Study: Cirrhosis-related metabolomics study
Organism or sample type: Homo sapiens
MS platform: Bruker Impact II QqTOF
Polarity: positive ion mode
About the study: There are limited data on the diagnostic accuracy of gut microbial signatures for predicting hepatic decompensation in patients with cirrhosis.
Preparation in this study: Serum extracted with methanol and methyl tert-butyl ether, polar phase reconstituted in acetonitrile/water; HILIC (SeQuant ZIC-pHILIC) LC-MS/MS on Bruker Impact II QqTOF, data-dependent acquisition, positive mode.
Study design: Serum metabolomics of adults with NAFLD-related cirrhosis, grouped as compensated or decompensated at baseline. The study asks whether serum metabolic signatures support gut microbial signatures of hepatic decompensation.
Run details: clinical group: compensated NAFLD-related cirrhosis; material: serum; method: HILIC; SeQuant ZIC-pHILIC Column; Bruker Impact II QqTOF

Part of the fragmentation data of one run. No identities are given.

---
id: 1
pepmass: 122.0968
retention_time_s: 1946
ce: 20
mz: [122.0974]
int: [100]

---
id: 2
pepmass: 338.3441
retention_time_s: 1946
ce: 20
mz: [338.3440, 90.0553]
int: [100, 60]

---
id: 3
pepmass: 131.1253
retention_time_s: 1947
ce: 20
mz: [86.0967]
int: [100]

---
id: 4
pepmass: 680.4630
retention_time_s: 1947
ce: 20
mz: [663.4545, 664.4589, 607.3933, 665.4662, 608.3907]
int: [100, 47, 23, 11, 10]

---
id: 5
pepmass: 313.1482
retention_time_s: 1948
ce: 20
mz: [91.0549, 311.2034, 297.2788, 71.0862, 149.0237]
int: [100, 55, 38, 34, 34]

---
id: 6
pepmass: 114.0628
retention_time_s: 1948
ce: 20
mz: [114.0667]
int: [100]

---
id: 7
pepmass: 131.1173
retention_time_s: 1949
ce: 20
mz: [86.0966]
int: [100]

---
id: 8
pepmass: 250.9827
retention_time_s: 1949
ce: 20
mz: [223.9764, 241.9888, 196.9666]
int: [100, 88, 48]

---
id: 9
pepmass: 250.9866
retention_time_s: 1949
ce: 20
mz: [241.9885, 223.9763, 250.9885, 196.9660]
int: [100, 84, 57, 46]

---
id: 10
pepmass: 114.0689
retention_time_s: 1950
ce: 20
mz: [114.0674, 70.0654]
int: [100, 71]

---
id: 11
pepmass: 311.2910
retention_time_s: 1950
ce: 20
mz: [91.0553, 149.0241, 297.2789]
int: [100, 31, 31]

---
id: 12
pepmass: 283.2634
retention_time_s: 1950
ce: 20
mz: [73.0288]
int: [100]

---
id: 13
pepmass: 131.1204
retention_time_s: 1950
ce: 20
mz: [86.0968]
int: [100]

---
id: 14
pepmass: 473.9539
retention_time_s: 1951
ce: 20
mz: [473.9591, 464.9537]
int: [100, 81]

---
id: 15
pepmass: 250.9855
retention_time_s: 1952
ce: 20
mz: [241.9886, 223.9768, 196.9651, 250.9873]
int: [100, 98, 88, 50]

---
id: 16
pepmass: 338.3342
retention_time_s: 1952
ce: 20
mz: [338.3411]
int: [100]

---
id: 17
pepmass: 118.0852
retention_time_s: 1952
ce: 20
mz: [72.0812]
int: [100]

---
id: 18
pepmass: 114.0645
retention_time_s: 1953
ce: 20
mz: [114.0674, 70.0660]
int: [100, 54]

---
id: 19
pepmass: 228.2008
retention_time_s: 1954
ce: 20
mz: [95.0862, 83.0858, 67.0547, 109.1010, 81.0705]
int: [100, 84, 76, 74, 67]

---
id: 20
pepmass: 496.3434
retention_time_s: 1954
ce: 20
mz: [184.0741]
int: [100]

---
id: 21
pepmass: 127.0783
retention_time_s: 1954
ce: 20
mz: [125.0726]
int: [100]

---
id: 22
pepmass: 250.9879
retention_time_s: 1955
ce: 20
mz: [223.9772, 241.9872, 196.9664, 250.9888]
int: [100, 88, 83, 47]

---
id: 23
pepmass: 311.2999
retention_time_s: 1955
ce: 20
mz: [91.0553, 149.0244]
int: [100, 51]

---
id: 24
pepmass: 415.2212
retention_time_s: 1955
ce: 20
mz: [119.0857]
int: [100]

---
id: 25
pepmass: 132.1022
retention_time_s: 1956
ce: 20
mz: [86.0967]
int: [100]

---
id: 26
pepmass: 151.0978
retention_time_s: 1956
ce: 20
mz: [150.0927]
int: [100]

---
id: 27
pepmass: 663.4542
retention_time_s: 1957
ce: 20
mz: [663.4585]
int: [100]

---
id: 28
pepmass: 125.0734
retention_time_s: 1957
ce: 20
mz: [125.0716]
int: [100]

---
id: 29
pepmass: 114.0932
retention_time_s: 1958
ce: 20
mz: [70.0653]
int: [100]

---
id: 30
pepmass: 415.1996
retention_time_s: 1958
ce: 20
mz: [119.0862]
int: [100]
